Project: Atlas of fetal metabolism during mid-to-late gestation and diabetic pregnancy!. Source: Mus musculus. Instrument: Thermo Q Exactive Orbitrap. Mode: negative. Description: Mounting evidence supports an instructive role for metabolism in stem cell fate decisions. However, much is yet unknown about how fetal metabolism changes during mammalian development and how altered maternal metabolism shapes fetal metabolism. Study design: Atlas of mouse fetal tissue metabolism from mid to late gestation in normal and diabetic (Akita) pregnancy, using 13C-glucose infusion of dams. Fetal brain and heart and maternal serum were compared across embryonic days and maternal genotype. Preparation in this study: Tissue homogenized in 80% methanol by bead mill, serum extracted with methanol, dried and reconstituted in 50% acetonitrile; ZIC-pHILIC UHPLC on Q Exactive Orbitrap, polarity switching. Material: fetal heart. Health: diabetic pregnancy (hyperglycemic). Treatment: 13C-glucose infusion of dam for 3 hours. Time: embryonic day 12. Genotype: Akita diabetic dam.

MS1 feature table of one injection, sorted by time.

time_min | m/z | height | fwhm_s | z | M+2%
16.48 | 526.762 | 5.5e4 | 31 | - | -
16.48 | 686.656 | 5.2e4 | 38 | - | -
16.48 | 194.948 | 3.7e4 | 59 | - | -
16.48 | 832.574 | 3.2e4 | 31 | - | -
16.48 | 954.512 | 2.9e4 | 28 | - | -
16.48 | 786.612 | 2.5e4 | 35 | - | -
16.48 | 130.974 | 2.2e4 | 28 | - | -
16.48 | 595.718 | 2.1e4 | 21 | - | -
16.48 | 553.727 | 1.6e4 | 31 | - | -
16.54 | 724.612 | 4.2e4 | 38 | - | -
16.54 | 952.512 | 4.1e4 | 31 | - | -
16.54 | 846.549 | 3.2e4 | 38 | - | -
16.54 | 968.487 | 3.1e4 | 31 | - | -
16.54 | 808.593 | 3.1e4 | 38 | - | -
16.54 | 85.010 | 2.4e4 | 31 | - | -
16.54 | 537.753 | 2.0e4 | 28 | - | -
16.54 | 642.666 | 2.0e4 | 42 | - | -
16.60 | 116.944 | 1.8e5 | 41 | - | -
16.60 | 586.700 | 1.0e5 | 38 | - | -
16.60 | 116.975 | 9.1e4 | 28 | - | -
16.60 | 602.674 | 6.7e4 | 45 | - | -
16.60 | 160.925 | 5.6e4 | 45 | - | -
16.60 | 626.718 | 3.4e4 | 34 | - | -
16.66 | 566.717 | 4.7e4 | 45 | - | -
16.66 | 770.639 | 3.1e4 | 28 | - | -
16.66 | 848.548 | 2.7e4 | 27 | - | -
16.66 | 628.690 | 2.2e4 | 31 | - | -
16.66 | 562.712 | 1.9e4 | 21 | - | -
16.66 | 492.758 | 1.8e4 | 27 | - | -
16.66 | 603.705 | 1.6e4 | 21 | - | -
16.71 | 664.674 | 5.2e4 | 45 | - | -
16.71 | 862.524 | 3.3e4 | 38 | - | -
16.71 | 604.672 | 2.9e4 | 45 | - | -
16.71 | 407.791 | 1.4e4 | 28 | - | -
16.77 | 480.736 | 2.0e5 | 48 | - | -
16.77 | 116.963 | 7.1e4 | 52 | - | -
16.77 | 702.630 | 4.5e4 | 38 | - | -
16.77 | 116.975 | 2.8e4 | 24 | - | -
16.77 | 503.749 | 2.4e4 | 31 | - | -
16.77 | 826.565 | 1.8e4 | 17 | - | -
16.77 | 94.969 | 1.5e4 | 45 | - | -
16.77 | 658.639 | 1.4e4 | 14 | - | -
16.77 | 238.865 | 1.1e4 | 17 | - | -
16.83 | 414.765 | 1.3e5 | 45 | - | -
16.83 | 458.755 | 1.2e5 | 45 | - | -
16.83 | 580.692 | 8.8e4 | 45 | - | -
16.83 | 482.734 | 7.9e4 | 48 | - | -
16.83 | 116.955 | 6.1e4 | 17 | - | -
16.83 | 416.763 | 4.8e4 | 28 | - | -
16.83 | 542.736 | 4.8e4 | 48 | - | -
16.83 | 460.753 | 4.6e4 | 38 | - | -
16.83 | 498.709 | 4.2e4 | 28 | - | -
16.83 | 582.691 | 4.1e4 | 42 | - | -
16.83 | 680.648 | 4.0e4 | 24 | - | -
16.83 | 536.702 | 2.9e4 | 38 | - | -
16.83 | 522.726 | 2.9e4 | 45 | - | -
16.83 | 620.711 | 2.8e4 | 35 | - | -
16.83 | 740.586 | 2.3e4 | 31 | - | -
16.83 | 500.746 | 2.3e4 | 17 | - | -
16.83 | 620.646 | 2.2e4 | 28 | - | -
16.83 | 544.734 | 2.2e4 | 42 | - | -
16.83 | 840.540 | 2.2e4 | 14 | - | -
16.83 | 561.713 | 2.1e4 | 28 | - | -
16.83 | 802.585 | 2.0e4 | 14 | - | -
16.83 | 622.683 | 1.8e4 | 13 | - | -
16.83 | 117.953 | 1.7e4 | 35 | - | -
16.83 | 878.497 | 1.6e4 | 17 | - | -
16.83 | 622.709 | 1.5e4 | 17 | - | -
16.88 | 292.827 | 1.7e5 | 28 | - | -
16.88 | 436.773 | 1.4e5 | 21 | - | -
16.88 | 374.772 | 1.1e5 | 24 | - | -
16.88 | 496.710 | 1.1e5 | 28 | - | -
16.88 | 338.814 | 8.3e4 | 52 | - | -
16.88 | 520.754 | 6.5e4 | 45 | - | -
16.88 | 294.825 | 5.3e4 | 24 | - | -
16.88 | 398.816 | 5.2e4 | 49 | - | -
16.88 | 438.770 | 5.2e4 | 24 | - | -
16.88 | 474.730 | 4.9e4 | 24 | - | -
16.88 | 596.667 | 4.9e4 | 21 | - | -
16.88 | 558.711 | 4.9e4 | 24 | - | -
16.88 | 422.797 | 4.8e4 | 49 | - | -
16.88 | 618.647 | 4.2e4 | 38 | - | -
16.88 | 536.728 | 4.0e4 | 21 | - | -
16.88 | 376.770 | 3.9e4 | 24 | - | -
16.88 | 658.667 | 3.8e4 | 28 | - | -
16.88 | 430.738 | 3.6e4 | 21 | - | -
16.88 | 512.684 | 3.4e4 | 14 | - | -
16.88 | 522.752 | 2.7e4 | 24 | - | -
16.88 | 598.664 | 2.6e4 | 21 | - | -
16.88 | 718.604 | 2.3e4 | 24 | - | -
16.88 | 560.708 | 2.2e4 | 17 | - | -
16.88 | 125.958 | 2.1e4 | 38 | - | -
16.88 | 636.683 | 1.9e4 | 24 | - | -
16.88 | 696.621 | 1.9e4 | 17 | - | -
16.88 | 476.727 | 1.8e4 | 17 | - | -
16.88 | 660.665 | 1.5e4 | 14 | - | -
16.95 | 182.938 | 7.4e4 | 18 | - | -
16.95 | 498.737 | 1.5e4 | 25 | - | -
17.00 | 232.904 | 4.2e4 | 28 | - | -
17.00 | 182.944 | 2.0e4 | 74 | - | -
17.06 | 156.907 | 4.4e4 | 53 | - | -
17.06 | 380.821 | 2.9e4 | 28 | - | -
17.06 | 256.863 | 2.7e4 | 32 | - | -
17.06 | 182.980 | 2.6e4 | 21 | - | -
17.06 | 336.808 | 2.4e4 | 25 | - | -
17.06 | 482.762 | 2.3e4 | 31 | - | -
17.06 | 314.850 | 2.1e4 | 21 | - | -
17.06 | 340.829 | 2.0e4 | 25 | - | -
17.06 | 420.814 | 1.7e4 | 21 | - | -
17.06 | 480.781 | 1.7e4 | 36 | - | -
17.06 | 272.837 | 1.6e4 | 25 | - | -
17.06 | 161.943 | 1.6e4 | 21 | - | -
17.06 | 365.966 | 1.5e4 | 18 | - | -
17.06 | 235.121 | 1.5e4 | 153 | - | -
17.06 | 354.830 | 1.2e4 | 18 | - | -
17.12 | 254.862 | 7.0e4 | 32 | - | -
17.12 | 298.876 | 4.0e4 | 35 | - | -
17.12 | 376.800 | 3.7e4 | 25 | - | -
17.12 | 324.855 | 2.9e4 | 35 | - | -
17.12 | 364.848 | 2.8e4 | 39 | - | -
17.12 | 103.998 | 1.7e4 | 375 | - | -
17.12 | 190.891 | 1.6e4 | 21 | - | -
17.12 | 486.786 | 1.6e4 | 36 | - | -
17.12 | 404.840 | 1.4e4 | 21 | - | -
17.12 | 458.801 | 1.4e4 | 32 | - | -
17.12 | 378.800 | 1.3e4 | 18 | - | -
17.12 | 312.830 | 1.3e4 | 14 | - | -
17.12 | 266.892 | 1.2e4 | 14 | - | -
17.18 | 172.916 | 1.2e5 | 81 | - | -
17.18 | 360.826 | 4.7e4 | 25 | - | -
17.18 | 266.010 | 4.3e4 | 56 | - | -
17.18 | 320.834 | 3.5e4 | 28 | - | -
17.18 | 222.020 | 2.5e4 | 53 | - | -
17.18 | 278.877 | 2.4e4 | 18 | - | -
17.18 | 338.844 | 2.2e4 | 35 | - | -
17.18 | 442.770 | 2.1e4 | 18 | - | -
17.18 | 134.924 | 2.1e4 | 70 | - | -
17.18 | 296.856 | 1.9e4 | 28 | - | -
17.18 | 160.909 | 1.4e4 | 75 | - | -
17.18 | 343.958 | 1.2e4 | 21 | - | -
17.18 | 398.836 | 1.2e4 | 28 | - | -
17.18 | 388.866 | 1.2e4 | 32 | - | -
17.24 | 216.930 | 6.7e4 | 39 | - | -
17.24 | 210.925 | 5.0e4 | 43 | - | -
17.24 | 282.902 | 4.2e4 | 39 | - | -
17.24 | 156.938 | 3.1e4 | 84 | - | -
17.24 | 426.795 | 3.0e4 | 28 | - | -
17.24 | 174.917 | 2.7e4 | 54 | - | -
17.24 | 348.874 | 1.8e4 | 46 | - | -
17.24 | 306.003 | 1.7e4 | 50 | - | -
17.24 | 158.907 | 1.6e4 | 39 | - | -
17.24 | 212.957 | 1.6e4 | 36 | - | -
17.24 | 409.930 | 1.5e4 | 28 | - | -
17.24 | 276.896 | 1.4e4 | 43 | - | -
17.24 | 332.865 | 1.4e4 | 22 | - | -
17.29 | 238.888 | 1.1e5 | 47 | - | -
17.29 | 288.894 | 4.4e4 | 348 | - | -
17.29 | 270.892 | 4.2e4 | 61 | - | -
17.29 | 304.860 | 3.9e4 | 47 | - | -
17.29 | 322.870 | 3.2e4 | 54 | - | -
17.29 | 240.889 | 2.9e4 | 43 | - | -
17.29 | 250.918 | 2.6e4 | 39 | - | -
17.29 | 327.984 | 2.6e4 | 65 | - | -
17.29 | 410.822 | 2.4e4 | 61 | - | -
17.29 | 308.882 | 2.0e4 | 43 | - | -
17.29 | 287.992 | 1.9e4 | 32 | - | -
17.29 | 466.788 | 1.6e4 | 32 | - | -
17.29 | 442.829 | 1.4e4 | 136 | - | -
17.29 | 316.881 | 1.3e4 | 327 | - | -
17.29 | 247.889 | 1.2e4 | 28 | - | -
17.36 | 344.852 | 5.5e4 | 47 | - | -
17.36 | 278.881 | 1.8e4 | 61 | - | -
17.36 | 316.892 | 1.8e4 | 338 | - | -
17.36 | 358.846 | 1.7e4 | 72 | - | -
17.36 | 392.834 | 1.6e4 | 64 | - | -
17.42 | 393.956 | 2.4e4 | 43 | - | -
17.42 | 184.951 | 2.0e4 | 161 | - | -
17.42 | 280.882 | 1.8e4 | 68 | - | -
17.42 | 450.815 | 1.6e4 | 54 | - | -
17.42 | 101.979 | 1.5e4 | 93 | - | -
17.42 | 382.863 | 1.2e4 | 61 | - | -
17.42 | 352.841 | 1.2e4 | 115 | - | -
17.42 | 464.808 | 1.1e4 | 39 | - | -
17.48 | 184.953 | 1.8e4 | 104 | - | -
17.48 | 292.908 | 1.5e4 | 167 | - | -
17.54 | 166.956 | 8.6e4 | 360 | - | -
17.54 | 334.895 | 3.7e4 | 161 | - | -
17.54 | 312.914 | 3.1e4 | 97 | - | -
17.54 | 370.852 | 2.1e4 | 119 | - | -
17.54 | 330.859 | 1.7e4 | 161 | - | -
17.54 | 146.965 | 1.2e4 | 108 | - | -
17.59 | 184.966 | 1.8e5 | 364 | - | -
17.59 | 116.927 | 1.2e5 | 72 | - | -
17.59 | 194.905 | 5.3e4 | 61 | - | -
17.59 | 394.848 | 2.0e4 | 136 | - | -
17.59 | 117.927 | 1.3e4 | 202 | - | -
17.65 | 183.031 | 2.6e4 | 43 | - | -
17.65 | 400.866 | 1.6e4 | 150 | - | -
17.65 | 454.836 | 1.2e4 | 68 | - | -
17.65 | 312.171 | 1.1e4 | 216 | - | -
